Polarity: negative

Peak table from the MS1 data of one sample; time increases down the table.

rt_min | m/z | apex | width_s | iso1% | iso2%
4.42 | 340.862 | 1.2e1 | 8 | - | -
4.42 | 447.813 | 8.8e0 | 13 | - | -
4.44 | 220.835 | 1.3e1 | 16 | - | -
4.45 | 188.891 | 1.2e1 | 14 | - | -
4.47 | 503.737 | 5.1e0 | 8 | - | -
4.47 | 410.694 | 3.3e0 | 10 | - | -
4.52 | 154.949 | 5.1e0 | 11 | - | -
4.61 | 192.893 | 6.1e0 | 8 | - | -
4.64 | 187.893 | 1.3e1 | 14 | - | -
4.66 | 190.891 | 1.3e1 | 9 | - | -
4.68 | 137.008 | 1.5e1 | 9 | - | -
4.68 | 103.921 | 6.1e0 | 6 | - | -
4.69 | 117.931 | 6.1e0 | 5 | - | -
4.69 | 404.718 | 3.0e0 | 9 | - | -
4.71 | 219.836 | 6.1e0 | 8 | - | -
4.78 | 429.804 | 9.8e0 | 10 | - | -
4.78 | 187.888 | 9.1e0 | 9 | - | -
4.78 | 224.834 | 8.1e0 | 8 | - | -
4.78 | 635.058 | 5.1e0 | 5 | - | -
4.80 | 316.872 | 7.6e0 | 9 | - | -
4.81 | 761.282 | 1.3e1 | 7 | - | -
4.85 | 429.798 | 1.2e1 | 7 | - | -
4.86 | 401.806 | 1.1e1 | 10 | - | -
4.86 | 237.871 | 7.1e0 | 6 | - | -
4.95 | 187.893 | 1.1e1 | 9 | - | -
4.95 | 186.885 | 1.0e1 | 6 | - | -
4.95 | 192.894 | 9.6e0 | 13 | - | -
4.97 | 218.827 | 1.2e1 | 9 | - | -
4.97 | 115.927 | 1.1e1 | 14 | - | -
4.98 | 220.830 | 1.2e1 | 9 | - | -
5.00 | 187.941 | 6.1e0 | 6 | - | -
5.00 | 492.770 | 6.1e0 | 9 | - | -
5.02 | 270.869 | 1.1e1 | 13 | - | -
5.02 | 104.929 | 4.1e0 | 6 | - | -
5.03 | 190.893 | 1.5e1 | 12 | - | -
5.03 | 102.951 | 8.7e0 | 16 | - | -
5.03 | 112.990 | 5.8e0 | 14 | - | -
5.07 | 344.872 | 1.4e1 | 9 | - | -
5.07 | 319.747 | 5.1e0 | 11 | - | -
5.08 | 316.870 | 1.1e1 | 13 | - | -
